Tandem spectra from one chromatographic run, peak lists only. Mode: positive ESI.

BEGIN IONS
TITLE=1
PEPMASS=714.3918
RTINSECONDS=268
109.062 50
111.076 46
229.135 54
239.124 45
249.150 53
261.140 50
318.199 57
351.007 44
362.068 49
363.158 50
382.712 48
389.170 58
433.206 48
477.230 49
484.230 53
491.219 55
498.968 55
524.317 44
575.735 47
622.937 48
653.325 48
714.386 100
END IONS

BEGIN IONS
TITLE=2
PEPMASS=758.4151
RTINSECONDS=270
147.044 51
155.072 60
155.099 86
167.066 48
217.105 46
218.119 53
261.142 52
305.173 62
323.101 43
345.158 50
413.246 40
416.497 46
433.197 45
488.131 44
504.284 40
508.085 42
582.773 52
636.946 54
661.582 40
740.939 46
741.383 40
758.405 100
END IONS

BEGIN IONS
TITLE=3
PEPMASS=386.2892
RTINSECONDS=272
97.098 75
175.129 72
175.150 67
183.134 55
185.130 46
193.051 62
198.982 50
225.183 43
233.167 45
259.054 54
293.200 42
330.070 49
335.182 42
341.228 46
345.217 49
345.889 50
366.259 42
370.980 45
384.187 48
384.269 50
384.297 55
386.288 100
END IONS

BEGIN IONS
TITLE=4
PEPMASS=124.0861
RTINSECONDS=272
106.993 35
124.087 100
END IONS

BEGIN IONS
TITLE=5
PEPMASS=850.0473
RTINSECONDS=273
170.086 16
181.052 15
199.091 14
207.065 15
207.120 20
243.127 15
282.092 15
319.932 15
321.135 14
452.231 13
471.967 18
501.007 15
553.324 14
566.949 19
575.024 18
597.326 21
600.887 16
609.312 22
795.246 15
808.005 100
812.764 15
814.221 18
END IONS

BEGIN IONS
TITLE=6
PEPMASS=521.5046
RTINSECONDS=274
175.084 67
178.090 58
211.159 62
250.179 73
252.951 65
258.124 65
266.105 55
278.182 73
311.209 71
315.188 68
337.716 86
373.062 56
402.163 56
405.855 67
461.024 62
470.336 58
489.242 60
498.490 83
504.203 64
505.234 59
507.492 81
519.317 100
END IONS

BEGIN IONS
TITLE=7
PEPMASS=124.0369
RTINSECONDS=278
82.029 48
124.037 100
END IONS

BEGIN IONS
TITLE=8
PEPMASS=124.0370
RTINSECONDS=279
82.026 47
101.029 47
124.040 100
END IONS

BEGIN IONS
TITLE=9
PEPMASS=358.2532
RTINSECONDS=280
105.071 44
139.054 44
155.141 55
163.085 49
184.077 37
187.110 46
202.953 50
203.145 41
203.758 44
212.948 67
219.173 100
244.126 53
250.202 52
257.113 47
282.947 52
284.012 54
297.046 57
298.277 42
301.261 36
315.884 38
334.993 38
343.207 61
END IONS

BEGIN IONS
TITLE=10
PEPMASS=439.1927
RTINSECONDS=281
101.063 8
109.100 7
113.056 7
115.114 8
125.034 8
142.939 8
153.093 6
163.112 12
192.877 9
196.991 8
219.171 8
233.170 9
237.991 7
267.173 6
315.199 7
380.188 6
403.141 8
421.183 6
437.207 7
437.250 9
437.361 8
439.194 100
END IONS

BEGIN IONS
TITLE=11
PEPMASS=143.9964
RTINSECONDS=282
98.062 94
104.006 29
121.965 71
122.018 68
127.038 27
127.069 100
END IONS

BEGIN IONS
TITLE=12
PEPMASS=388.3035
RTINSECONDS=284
144.101 52
149.015 48
151.110 60
183.172 46
191.079 29
198.934 24
227.121 37
234.027 64
261.209 27
279.231 66
295.052 38
304.125 54
311.220 41
327.007 46
341.265 48
369.267 34
385.251 30
385.883 41
386.118 30
386.145 46
386.302 90
388.300 100
END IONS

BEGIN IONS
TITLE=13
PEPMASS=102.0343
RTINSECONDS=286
79.019 100
80.022 57
88.023 72
END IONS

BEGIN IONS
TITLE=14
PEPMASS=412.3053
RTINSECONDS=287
99.079 10
100.085 4
117.095 5
119.082 5
134.021 6
135.077 6
135.113 4
137.097 4
138.095 5
144.104 4
149.130 5
173.154 5
187.155 4
251.202 5
252.215 5
285.286 5
352.229 5
354.238 4
390.179 4
409.810 5
410.283 7
412.304 100
END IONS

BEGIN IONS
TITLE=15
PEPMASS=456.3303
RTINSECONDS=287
97.063 25
99.045 20
109.063 33
109.099 25
131.107 23
144.101 19
145.101 15
163.150 24
179.142 22
204.090 21
214.174 17
223.085 22
233.067 16
235.950 23
267.099 17
331.107 18
364.060 18
401.821 19
423.267 16
440.238 16
453.246 21
456.329 100
END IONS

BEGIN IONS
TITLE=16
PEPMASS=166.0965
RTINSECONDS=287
84.961 100
85.040 39
120.079 50
123.094 29
124.087 68
125.078 42
125.094 56
125.989 47
126.065 44
139.124 40
143.992 53
144.051 55
162.007 36
166.095 57
END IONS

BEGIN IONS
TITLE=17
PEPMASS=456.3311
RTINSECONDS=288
123.112 48
150.134 38
153.088 32
164.119 43
214.925 35
223.062 33
225.073 31
236.897 27
253.215 41
279.906 32
290.887 27
294.229 30
337.252 28
350.973 31
370.846 31
387.044 27
410.285 27
411.215 29
416.010 43
417.008 36
433.996 39
456.333 100
END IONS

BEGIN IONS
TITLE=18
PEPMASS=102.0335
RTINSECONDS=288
78.948 22
88.023 100
97.029 62
END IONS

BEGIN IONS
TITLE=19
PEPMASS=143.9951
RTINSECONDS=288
84.957 43
101.069 38
103.051 37
104.024 47
116.996 47
121.972 41
143.996 100
END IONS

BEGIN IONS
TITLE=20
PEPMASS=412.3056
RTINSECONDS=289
80.951 6
87.046 6
88.043 7
99.082 15
119.082 11
135.116 13
137.094 10
144.099 7
147.047 5
153.125 10
155.119 6
183.094 7
197.127 6
233.219 6
251.206 5
267.161 6
310.194 6
318.082 6
331.046 7
353.236 6
397.216 6
412.306 100
END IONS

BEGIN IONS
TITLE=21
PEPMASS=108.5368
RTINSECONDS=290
87.005 100
88.506 52
89.566 41
97.516 45
98.070 13
98.511 93
106.519 48
END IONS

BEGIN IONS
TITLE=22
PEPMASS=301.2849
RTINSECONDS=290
93.069 44
109.101 38
123.083 34
147.056 33
171.000 34
182.009 56
192.171 19
240.233 100
241.040 38
241.232 84
254.243 42
255.120 55
261.145 34
284.186 34
285.179 34
293.085 53
END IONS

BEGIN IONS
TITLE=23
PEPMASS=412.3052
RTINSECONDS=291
99.079 14
101.065 13
135.116 8
158.084 12
168.040 10
168.147 16
192.188 13
209.124 13
223.879 14
234.121 11
250.910 13
257.243 14
261.016 11
269.169 16
295.239 12
301.209 11
331.158 9
341.217 13
351.144 9
377.224 9
410.293 12
412.304 100
END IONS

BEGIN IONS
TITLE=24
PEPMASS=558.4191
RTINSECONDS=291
117.089 87
125.031 97
140.064 76
175.137 91
229.018 78
233.173 63
254.043 98
274.165 69
286.106 66
293.143 67
311.192 60
325.123 63
331.295 72
382.291 100
419.977 66
494.365 85
515.862 95
521.498 94
532.010 91
541.389 98
542.389 63
556.162 64
END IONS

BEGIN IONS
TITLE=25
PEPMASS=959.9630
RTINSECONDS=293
134.104 17
137.069 28
216.993 14
291.118 17
296.940 16
310.758 13
337.157 15
381.161 12
386.282 24
389.724 17
435.787 15
472.309 13
483.224 16
511.209 20
619.349 14
671.297 12
813.666 14
834.053 15
839.089 19
916.248 20
957.087 15
959.957 100
END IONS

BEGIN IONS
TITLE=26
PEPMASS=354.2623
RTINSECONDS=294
115.107 30
121.104 29
125.034 44
137.132 24
147.126 32
152.111 28
159.118 41
162.005 33
171.125 30
173.156 28
175.150 27
195.123 28
253.112 27
268.055 27
270.086 28
293.061 29
295.187 28
310.124 35
341.126 32
342.408 32
352.195 23
354.258 100
END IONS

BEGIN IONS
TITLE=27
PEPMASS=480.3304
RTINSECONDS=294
122.035 16
137.057 15
180.110 20
241.191 17
254.890 18
257.110 14
279.069 19
287.015 23
319.100 24
324.854 17
335.156 18
347.166 15
365.282 22
410.200 17
412.846 18
415.001 16
421.204 14
459.271 16
460.124 17
461.118 14
462.263 20
480.328 100
END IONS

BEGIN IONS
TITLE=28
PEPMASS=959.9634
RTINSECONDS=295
233.030 17
234.012 21
246.920 17
337.223 19
341.030 17
379.793 27
408.266 17
453.111 24
502.740 17
533.166 20
649.246 15
675.305 23
683.060 28
690.118 16
693.956 18
770.805 16
788.389 16
828.339 18
875.059 15
934.857 20
958.008 23
959.955 100
END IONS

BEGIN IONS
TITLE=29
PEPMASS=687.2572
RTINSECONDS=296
125.054 9
138.055 7
166.025 12
181.087 9
205.051 10
229.036 10
255.995 13
276.098 9
348.115 7
367.859 7
396.871 7
472.301 9
493.782 8
495.276 10
518.262 7
553.245 8
559.312 8
619.028 7
625.052 7
649.191 7
671.286 13
687.262 100
END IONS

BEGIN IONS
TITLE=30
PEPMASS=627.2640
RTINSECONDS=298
211.127 18
227.121 16
231.053 15
259.109 13
264.998 18
278.249 24
284.092 16
297.190 16
313.205 24
335.156 15
343.874 21
409.170 19
409.971 14
414.289 13
445.207 16
524.262 16
536.030 23
572.377 18
576.360 23
592.304 15
624.345 14
627.261 100
END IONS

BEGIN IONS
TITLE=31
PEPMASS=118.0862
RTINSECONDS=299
77.665 14
118.087 100
END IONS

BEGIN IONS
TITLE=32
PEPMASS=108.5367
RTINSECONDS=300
98.514 100
END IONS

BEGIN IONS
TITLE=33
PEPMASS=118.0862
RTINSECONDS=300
105.145 12
118.086 100
END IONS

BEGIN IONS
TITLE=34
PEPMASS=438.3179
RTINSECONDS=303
123.046 15
125.094 16
139.150 19
151.146 16
169.115 15
175.029 20
181.079 17
209.191 19
249.159 15
259.208 13
267.154 19
301.793 15
320.031 15
339.080 17
342.022 16
361.232 14
363.207 14
377.959 21
383.019 17
418.259 18
436.297 15
438.321 100
END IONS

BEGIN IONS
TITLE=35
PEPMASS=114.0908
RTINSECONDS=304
114.056 38
114.091 100
END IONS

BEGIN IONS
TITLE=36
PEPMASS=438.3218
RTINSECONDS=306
127.114 32
135.116 34
144.099 22
145.103 23
161.138 26
163.115 28
173.117 33
177.121 32
179.142 37
238.958 26
239.200 28
255.017 24
279.162 22
296.056 29
310.004 25
317.207 26
380.184 32
393.086 22
398.290 33
403.029 23
436.305 35
438.321 100
END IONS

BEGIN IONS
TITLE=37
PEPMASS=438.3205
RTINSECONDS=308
141.063 25
145.103 18
161.100 22
173.151 19
196.141 20
214.978 14
231.144 18
278.226 23
290.094 21
311.241 16
312.783 21
315.143 27
323.251 27
332.817 18
347.233 14
348.196 18
353.996 18
365.195 19
369.153 14
379.161 21
436.310 16
438.319 100
END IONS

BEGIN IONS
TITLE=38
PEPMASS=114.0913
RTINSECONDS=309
114.056 21
114.091 100
END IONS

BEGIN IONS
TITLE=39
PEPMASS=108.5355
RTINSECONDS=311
87.000 100
END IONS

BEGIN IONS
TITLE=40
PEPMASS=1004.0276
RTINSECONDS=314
86.095 35
195.006 37
291.939 33
294.929 26
356.273 40
357.021 24
374.019 26
491.968 25
574.767 25
643.757 31
680.646 36
712.915 26
718.105 24
771.882 25
846.598 32
906.179 37
922.064 24
939.128 26
943.992 100
946.025 33
952.885 25
958.207 27
END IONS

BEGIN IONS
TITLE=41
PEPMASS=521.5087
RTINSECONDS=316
157.096 24
166.084 29
185.054 28
219.136 28
225.088 36
247.937 35
267.180 29
302.017 32
307.225 29
316.988 30
321.213 32
336.220 38
403.229 33
408.853 38
457.008 26
462.224 27
483.333 31
498.488 38
504.266 29
507.489 100
519.172 26
519.281 30
END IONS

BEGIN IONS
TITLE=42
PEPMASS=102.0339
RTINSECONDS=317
79.018 30
88.025 100
97.030 44
END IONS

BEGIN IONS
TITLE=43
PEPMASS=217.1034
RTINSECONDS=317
107.051 19
135.963 12
157.086 12
180.190 20
192.966 16
194.139 26
199.100 21
217.102 100
END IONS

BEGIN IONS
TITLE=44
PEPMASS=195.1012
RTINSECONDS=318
109.960 25
124.122 16
149.064 41
150.102 29
167.071 70
167.093 100
195.098 70
END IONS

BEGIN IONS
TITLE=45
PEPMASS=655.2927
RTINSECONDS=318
139.080 39
163.077 37
177.113 37
218.055 30
253.916 37
264.820 34
280.908 25
311.143 25
317.940 37
336.194 25
338.250 34
394.830 25
410.281 39
437.190 89
452.895 40
462.985 28
478.755 27
482.276 25
566.278 25
619.293 25
639.332 35
655.295 100
END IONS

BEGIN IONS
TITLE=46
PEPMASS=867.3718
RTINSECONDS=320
159.106 20
267.106 20
321.844 20
350.940 16
399.307 21
429.226 19
437.187 36
449.092 17
453.169 100
453.894 17
454.174 23
455.174 21
456.186 17
456.278 26
467.354 15
508.068 21
577.879 18
589.289 16
598.017 25
623.016 15
722.838 16
760.740 15
END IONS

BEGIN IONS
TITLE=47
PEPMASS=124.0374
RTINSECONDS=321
95.083 45
107.086 12
124.037 100
END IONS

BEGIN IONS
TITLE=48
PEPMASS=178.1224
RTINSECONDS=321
100.992 32
114.973 33
117.953 28
119.054 46
141.099 49
145.036 37
163.074 28
178.119 100
END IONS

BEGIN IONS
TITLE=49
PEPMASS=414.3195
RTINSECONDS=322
85.031 12
95.083 13
108.094 14
109.105 14
119.086 100
133.063 13
135.082 19
137.134 11
145.048 15
147.064 13
174.136 14
193.187 17
235.205 12
252.164 12
313.212 12
319.139 12
331.002 15
355.921 11
357.175 11
379.243 12
412.300 11
414.322 80
END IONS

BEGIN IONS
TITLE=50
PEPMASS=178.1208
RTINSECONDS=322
91.053 32
98.988 23
119.048 68
147.040 36
157.141 4
162.045 36
162.937 36
178.122 100
END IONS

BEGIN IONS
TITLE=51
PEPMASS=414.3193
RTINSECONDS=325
117.998 32
145.053 52
155.119 46
168.802 25
181.130 60
211.179 40
213.134 52
225.124 41
226.076 50
297.118 42
313.127 33
323.973 34
331.208 33
332.820 39
355.134 27
360.881 42
363.059 35
365.716 5
396.127 41
410.792 16
412.309 26
414.324 100
END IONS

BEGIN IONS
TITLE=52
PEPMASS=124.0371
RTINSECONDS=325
82.031 63
84.963 74
107.028 56
124.034 100
END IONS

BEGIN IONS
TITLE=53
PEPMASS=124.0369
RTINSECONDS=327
88.021 44
103.982 16
124.037 100
END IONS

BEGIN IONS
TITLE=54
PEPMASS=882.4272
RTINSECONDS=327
155.070 40
155.094 47
173.075 43
216.920 35
217.102 49
241.098 34
288.904 37
300.906 44
433.204 49
484.195 34
514.951 35
564.798 36
586.912 34
653.813 37
700.992 34
766.128 43
820.007 39
833.927 33
849.226 37
865.414 83
866.438 46
882.435 100
END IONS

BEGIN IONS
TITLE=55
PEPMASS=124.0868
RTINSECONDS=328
83.057 8
124.085 100
END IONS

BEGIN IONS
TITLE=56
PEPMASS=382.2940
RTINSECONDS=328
95.083 21
96.092 25
101.059 18
123.041 26
130.962 23
133.097 24
140.997 28
171.060 21
173.156 24
174.157 28
176.936 18
177.094 23
254.075 27
267.164 29
283.138 20
304.104 17
305.207 17
324.223 22
327.738 23
344.128 25
365.237 17
382.299 100
END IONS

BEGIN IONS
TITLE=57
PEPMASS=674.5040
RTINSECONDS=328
117.090 100
175.135 28
189.076 32
233.191 33
278.896 22
335.062 23
343.134 49
392.456 22
431.098 32
450.373 20
501.226 26
559.065 26
591.279 22
622.004 39
634.015 29
640.443 23
653.244 24
657.484 23
658.492 24
660.448 22
672.498 41
674.510 32
END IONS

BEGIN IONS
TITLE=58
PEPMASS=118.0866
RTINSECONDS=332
76.790 5
118.086 100
END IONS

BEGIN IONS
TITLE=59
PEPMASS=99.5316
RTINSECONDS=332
80.292 90
87.009 100
END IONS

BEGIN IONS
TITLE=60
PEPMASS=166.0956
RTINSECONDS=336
86.957 33
108.999 27
120.077 43
124.086 100
125.074 30
125.988 22
126.063 32
130.003 22
147.083 40
166.097 93
END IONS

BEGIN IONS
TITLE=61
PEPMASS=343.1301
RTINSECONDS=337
105.073 22
149.067 21
188.093 7
195.118 20
247.202 19
267.232 16
271.195 32
275.171 11
277.312 21
299.989 6
302.166 14
303.013 31
303.186 17
309.232 19
326.397 16
327.248 7
333.009 9
341.263 20
343.134 100
END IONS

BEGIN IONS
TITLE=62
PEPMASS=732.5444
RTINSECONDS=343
117.086 32
150.102 30
175.132 60
218.930 25
291.124 24
304.929 25
351.219 28
366.796 24
387.134 34
407.290 33
426.138 23
513.147 24
567.001 24
617.016 29
631.080 32
632.019 27
667.034 30
674.896 26
674.979 24
725.887 29
730.430 26
732.555 100
END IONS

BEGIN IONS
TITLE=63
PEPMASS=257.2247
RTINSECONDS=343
103.051 53
107.082 35
151.095 48
161.143 20
167.069 46
185.127 36
205.014 45
238.150 50
239.143 44
257.227 100
END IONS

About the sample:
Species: Homo sapiens
Acquired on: maXis
Treatment: common beauty products applied
Method: C18 positive ESI, maXis Q-TOF
Time: week 4
Material: skin swab, Armpit
Clinical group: healthy
Title: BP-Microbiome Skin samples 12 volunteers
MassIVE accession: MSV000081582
